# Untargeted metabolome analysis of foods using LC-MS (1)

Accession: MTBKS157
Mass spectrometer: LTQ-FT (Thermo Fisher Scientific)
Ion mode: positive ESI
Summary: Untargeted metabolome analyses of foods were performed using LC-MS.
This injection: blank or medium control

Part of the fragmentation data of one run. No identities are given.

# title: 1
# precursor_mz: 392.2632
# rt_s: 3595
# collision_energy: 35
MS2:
136.982 = 5
145.010 = 5
149.053 = 100
150.049 = 38
166.986 = 23
205.124 = 8
206.976 = 10
213.153 = 8
229.194 = 6
255.070 = 9
260.177 = 12
261.304 = 14
261.930 = 15
270.132 = 7
279.034 = 11
280.165 = 33
293.904 = 5
305.730 = 6
320.303 = 5
322.374 = 7
325.165 = 7
329.141 = 5
340.055 = 5
342.846 = 8
347.350 = 12
349.179 = 5
356.146 = 28
357.033 = 10
360.894 = 6
367.949 = 6
374.132 = 17
374.877 = 25
$$$$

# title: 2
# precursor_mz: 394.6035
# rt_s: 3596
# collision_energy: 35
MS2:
122.007 = 9
137.146 = 9
179.083 = 11
239.178 = 7
255.077 = 10
280.928 = 5
291.135 = 9
305.366 = 15
307.302 = 5
320.065 = 8
324.103 = 5
330.805 = 22
341.368 = 41
349.096 = 16
352.990 = 28
366.737 = 26
376.008 = 27
377.216 = 100
$$$$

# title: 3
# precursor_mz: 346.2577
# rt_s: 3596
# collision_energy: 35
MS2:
139.085 = 15
161.092 = 18
167.024 = 24
176.992 = 48
179.073 = 21
189.122 = 21
194.170 = 18
195.089 = 5
197.133 = 9
199.150 = 13
203.109 = 13
204.979 = 10
209.211 = 11
211.067 = 11
218.972 = 14
221.035 = 7
232.280 = 9
235.142 = 35
237.081 = 17
243.225 = 28
247.133 = 10
248.198 = 12
252.909 = 12
255.139 = 22
272.986 = 7
275.259 = 96
287.054 = 7
289.935 = 21
296.919 = 30
301.210 = 7
303.244 = 19
305.036 = 33
311.130 = 67
316.185 = 15
328.282 = 100
329.037 = 44
$$$$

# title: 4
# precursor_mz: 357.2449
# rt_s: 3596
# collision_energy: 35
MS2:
245.280 = 4
316.069 = 7
321.214 = 7
339.259 = 100
$$$$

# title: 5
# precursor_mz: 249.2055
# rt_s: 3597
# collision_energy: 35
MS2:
172.993 = 100
179.026 = 5
231.058 = 15
$$$$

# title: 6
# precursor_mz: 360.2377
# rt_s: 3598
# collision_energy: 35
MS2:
132.982 = 9
151.023 = 6
166.917 = 9
178.930 = 7
183.224 = 11
185.092 = 11
192.983 = 7
197.134 = 8
201.075 = 8
206.108 = 7
207.246 = 23
209.200 = 7
213.132 = 15
219.175 = 12
223.254 = 15
233.180 = 34
237.157 = 12
241.199 = 12
247.260 = 10
255.262 = 13
257.236 = 7
271.196 = 21
283.173 = 11
289.230 = 29
293.205 = 10
296.104 = 7
311.001 = 39
314.180 = 9
315.711 = 15
319.219 = 13
325.136 = 43
329.060 = 9
341.290 = 34
342.193 = 100
342.986 = 38
354.147 = 15
$$$$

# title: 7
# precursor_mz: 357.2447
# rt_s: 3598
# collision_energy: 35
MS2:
213.215 = 5
245.251 = 8
315.669 = 13
339.310 = 100
$$$$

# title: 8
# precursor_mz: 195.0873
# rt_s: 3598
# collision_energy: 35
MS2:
132.999 = 5
137.949 = 100
153.963 = 7
162.873 = 4
177.044 = 17
$$$$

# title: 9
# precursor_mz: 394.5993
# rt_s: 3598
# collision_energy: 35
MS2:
151.058 = 33
185.805 = 20
193.084 = 17
322.105 = 27
331.969 = 48
335.079 = 100
353.147 = 29
376.275 = 32
376.939 = 27
$$$$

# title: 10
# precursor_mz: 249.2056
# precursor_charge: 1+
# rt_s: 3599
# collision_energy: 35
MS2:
172.967 = 100
193.150 = 7
231.047 = 17
$$$$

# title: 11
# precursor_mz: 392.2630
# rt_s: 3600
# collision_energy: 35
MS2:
127.078 = 8
137.112 = 5
143.164 = 9
145.173 = 11
148.122 = 9
148.999 = 100
150.031 = 41
151.161 = 7
156.857 = 6
161.015 = 5
166.933 = 23
168.058 = 23
176.907 = 19
178.997 = 6
183.076 = 22
189.173 = 8
193.010 = 15
221.266 = 7
225.063 = 11
244.058 = 6
268.938 = 16
277.328 = 6
279.022 = 30
279.899 = 38
320.301 = 10
325.258 = 11
329.305 = 7
338.952 = 9
349.911 = 6
355.798 = 5
356.920 = 6
374.324 = 68
375.229 = 11
377.037 = 13
378.662 = 9
389.802 = 5
$$$$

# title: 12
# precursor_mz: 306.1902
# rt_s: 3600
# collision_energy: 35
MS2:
97.047 = 7
177.095 = 8
211.211 = 9
232.138 = 7
252.977 = 4
260.056 = 28
261.894 = 9
265.105 = 8
270.287 = 100
271.060 = 23
278.212 = 35
288.123 = 28
288.907 = 32
$$$$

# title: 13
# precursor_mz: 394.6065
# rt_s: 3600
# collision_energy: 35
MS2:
163.078 = 18
178.941 = 4
226.792 = 4
232.108 = 6
253.027 = 5
260.298 = 12
271.282 = 5
292.973 = 4
323.370 = 10
326.223 = 5
334.375 = 5
345.124 = 7
348.360 = 11
349.032 = 6
353.073 = 40
358.248 = 11
359.056 = 6
376.340 = 17
377.395 = 100
$$$$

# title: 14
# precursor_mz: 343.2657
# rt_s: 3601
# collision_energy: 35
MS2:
307.294 = 7
308.300 = 4
325.344 = 100
$$$$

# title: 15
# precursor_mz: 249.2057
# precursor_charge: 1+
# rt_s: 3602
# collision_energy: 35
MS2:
114.916 = 34
117.066 = 6
173.039 = 100
174.923 = 15
193.117 = 6
202.959 = 6
231.088 = 12
$$$$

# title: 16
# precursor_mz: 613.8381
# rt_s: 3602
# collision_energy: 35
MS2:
299.049 = 10
431.979 = 32
503.149 = 100
541.759 = 22
574.918 = 32
595.317 = 72
$$$$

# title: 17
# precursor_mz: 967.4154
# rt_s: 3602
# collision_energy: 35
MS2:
865.573 = 63
936.122 = 100
939.621 = 29
949.872 = 44
$$$$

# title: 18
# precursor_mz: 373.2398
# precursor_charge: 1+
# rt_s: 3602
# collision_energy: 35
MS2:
270.914 = 13
284.885 = 9
298.372 = 5
319.362 = 12
331.129 = 5
354.758 = 43
355.391 = 100
356.221 = 15
$$$$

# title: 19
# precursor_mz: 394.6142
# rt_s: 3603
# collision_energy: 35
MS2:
137.026 = 5
155.170 = 6
170.992 = 9
178.157 = 5
233.055 = 5
238.096 = 10
242.964 = 20
253.165 = 11
255.070 = 7
265.097 = 8
267.244 = 12
288.090 = 9
305.044 = 11
309.171 = 20
332.301 = 4
337.298 = 6
341.245 = 9
346.331 = 8
349.956 = 4
353.061 = 20
376.449 = 75
377.293 = 100
379.181 = 23
$$$$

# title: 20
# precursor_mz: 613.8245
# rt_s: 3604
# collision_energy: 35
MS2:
358.425 = 56
424.693 = 52
438.179 = 18
499.172 = 54
533.208 = 39
540.061 = 15
568.519 = 16
577.480 = 25
578.308 = 14
594.957 = 100
596.290 = 48
598.395 = 9
$$$$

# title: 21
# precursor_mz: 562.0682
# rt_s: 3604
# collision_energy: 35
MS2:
324.348 = 22
349.390 = 42
486.704 = 64
516.037 = 100
544.827 = 52
$$$$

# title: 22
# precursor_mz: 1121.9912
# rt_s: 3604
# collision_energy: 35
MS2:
539.280 = 5
566.133 = 8
679.100 = 5
766.212 = 12
778.129 = 22
779.120 = 4
790.154 = 6
858.305 = 5
875.901 = 6
878.206 = 11
879.232 = 10
889.408 = 12
890.317 = 11
891.041 = 5
989.942 = 100
990.931 = 6
$$$$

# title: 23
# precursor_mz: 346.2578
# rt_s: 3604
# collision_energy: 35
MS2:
134.956 = 22
137.081 = 24
143.109 = 12
151.133 = 5
185.011 = 7
191.136 = 10
192.816 = 12
195.129 = 14
201.183 = 25
213.068 = 10
214.175 = 5
223.226 = 4
225.278 = 5
229.283 = 13
231.752 = 12
233.162 = 11
248.044 = 18
270.246 = 20
275.323 = 49
282.705 = 10
286.251 = 25
286.979 = 20
293.224 = 74
295.047 = 63
296.754 = 31
297.368 = 32
297.970 = 17
300.013 = 26
302.286 = 12
304.749 = 16
310.688 = 100
311.690 = 17
315.109 = 36
327.300 = 21
328.263 = 83
329.104 = 64
$$$$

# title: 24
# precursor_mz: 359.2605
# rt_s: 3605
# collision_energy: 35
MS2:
265.311 = 5
310.073 = 6
313.144 = 9
322.932 = 8
341.253 = 100
342.097 = 4
$$$$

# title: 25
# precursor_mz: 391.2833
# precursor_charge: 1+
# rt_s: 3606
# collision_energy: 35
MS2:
133.171 = 8
148.913 = 100
150.106 = 25
152.840 = 7
163.108 = 32
167.098 = 38
200.202 = 19
260.826 = 31
278.905 = 27
279.742 = 13
304.339 = 5
328.887 = 19
355.800 = 7
357.158 = 30
374.154 = 58
375.303 = 7
$$$$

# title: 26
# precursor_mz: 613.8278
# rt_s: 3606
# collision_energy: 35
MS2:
249.154 = 23
277.040 = 19
333.217 = 100
479.746 = 16
522.917 = 43
533.552 = 39
539.594 = 47
540.288 = 53
546.643 = 27
557.085 = 12
568.404 = 47
572.733 = 77
577.179 = 16
579.008 = 16
586.524 = 28
594.763 = 26
596.344 = 24
596.958 = 12
$$$$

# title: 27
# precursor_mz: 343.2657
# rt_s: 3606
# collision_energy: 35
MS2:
325.278 = 100
$$$$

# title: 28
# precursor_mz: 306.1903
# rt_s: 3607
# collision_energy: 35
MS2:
97.067 = 18
114.985 = 7
125.040 = 15
133.030 = 10
139.011 = 14
152.960 = 13
157.022 = 5
181.002 = 8
207.087 = 12
209.052 = 7
219.942 = 7
229.058 = 7
234.052 = 31
242.181 = 21
251.137 = 7
257.158 = 17
260.107 = 24
260.934 = 10
265.072 = 17
271.151 = 15
283.333 = 6
288.043 = 59
289.027 = 100
$$$$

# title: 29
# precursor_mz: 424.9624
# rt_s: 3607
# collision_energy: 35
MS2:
149.197 = 7
217.270 = 12
232.978 = 5
263.095 = 25
327.097 = 5
331.098 = 18
339.295 = 8
384.137 = 10
388.769 = 30
405.383 = 7
406.111 = 33
407.325 = 100
408.138 = 34
$$$$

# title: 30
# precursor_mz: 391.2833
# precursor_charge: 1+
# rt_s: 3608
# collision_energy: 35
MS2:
123.001 = 38
134.843 = 15
150.172 = 25
244.020 = 30
279.857 = 48
285.149 = 42
320.396 = 8
355.936 = 21
356.951 = 60
361.332 = 38
374.773 = 100
$$$$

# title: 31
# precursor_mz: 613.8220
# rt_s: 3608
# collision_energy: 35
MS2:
247.124 = 57
343.208 = 16
359.300 = 63
413.090 = 19
468.362 = 19
485.521 = 23
487.787 = 11
550.370 = 46
551.510 = 15
560.463 = 19
568.099 = 62
569.377 = 27
574.832 = 31
595.231 = 100
596.203 = 65
$$$$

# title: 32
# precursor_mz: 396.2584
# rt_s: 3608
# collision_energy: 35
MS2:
149.016 = 8
221.092 = 17
283.690 = 12
288.200 = 6
289.085 = 5
295.251 = 4
325.269 = 4
336.144 = 9
337.227 = 5
347.112 = 15
350.319 = 7
355.133 = 12
367.946 = 17
369.452 = 7
378.392 = 100
379.414 = 92
$$$$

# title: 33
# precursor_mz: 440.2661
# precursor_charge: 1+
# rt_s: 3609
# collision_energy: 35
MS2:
157.205 = 11
185.046 = 10
195.162 = 15
199.122 = 5
225.192 = 8
235.070 = 7
244.289 = 6
261.245 = 16
262.869 = 7
267.056 = 6
352.254 = 6
366.960 = 9
378.192 = 18
387.338 = 6
397.153 = 7
409.150 = 10
412.226 = 7
413.704 = 18
422.226 = 100
423.358 = 9
430.855 = 15
$$$$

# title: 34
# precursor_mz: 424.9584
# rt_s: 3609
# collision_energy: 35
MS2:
196.965 = 27
239.294 = 10
261.320 = 15
267.050 = 31
292.225 = 62
293.182 = 7
295.229 = 12
296.980 = 11
324.097 = 11
357.269 = 38
361.133 = 19
365.336 = 24
375.420 = 38
379.334 = 8
382.336 = 24
388.755 = 33
406.352 = 39
407.447 = 100
$$$$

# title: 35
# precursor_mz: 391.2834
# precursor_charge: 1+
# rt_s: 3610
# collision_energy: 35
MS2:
148.921 = 100
149.945 = 46
161.084 = 7
167.004 = 40
167.855 = 20
174.869 = 11
181.016 = 8
237.953 = 7
256.906 = 4
278.988 = 37
280.036 = 30
307.900 = 6
325.265 = 7
328.770 = 9
331.803 = 5
342.960 = 27
351.226 = 4
356.434 = 6
361.189 = 9
374.137 = 56
375.052 = 30
375.697 = 5
383.293 = 18
$$$$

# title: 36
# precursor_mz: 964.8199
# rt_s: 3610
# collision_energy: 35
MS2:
375.788 = 29
460.731 = 26
642.507 = 100
757.906 = 33
815.495 = 63
908.036 = 49
$$$$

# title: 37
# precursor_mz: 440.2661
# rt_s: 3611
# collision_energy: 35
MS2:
145.151 = 9
161.066 = 10
172.969 = 8
175.073 = 7
191.059 = 16
244.308 = 5
273.084 = 11
298.999 = 10
311.284 = 8
314.301 = 6
321.251 = 11
351.112 = 6
362.937 = 5
369.155 = 6
385.704 = 12
387.070 = 24
394.220 = 9
398.134 = 5
399.040 = 14
404.149 = 16
405.070 = 20
422.187 = 100
423.088 = 46
$$$$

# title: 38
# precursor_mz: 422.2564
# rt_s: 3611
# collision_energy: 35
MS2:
187.190 = 9
204.756 = 14
221.123 = 11
240.962 = 8
243.153 = 25
267.285 = 9
268.967 = 19
271.229 = 8
279.165 = 12
281.198 = 11
283.240 = 14
284.810 = 17
293.233 = 24
317.217 = 7
328.743 = 18
342.793 = 23
351.266 = 47
355.407 = 100
373.220 = 11
386.681 = 76
387.346 = 28
404.264 = 31
405.321 = 15
$$$$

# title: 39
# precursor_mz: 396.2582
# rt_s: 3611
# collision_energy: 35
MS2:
161.070 = 10
168.820 = 6
229.201 = 12
292.251 = 10
311.291 = 17
337.205 = 28
349.122 = 24
353.187 = 13
355.248 = 42
361.143 = 11
378.293 = 100
379.180 = 62
$$$$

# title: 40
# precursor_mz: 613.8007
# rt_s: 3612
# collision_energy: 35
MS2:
365.333 = 25
376.990 = 81
398.201 = 25
469.139 = 24
491.820 = 100
569.520 = 53
595.753 = 39
$$$$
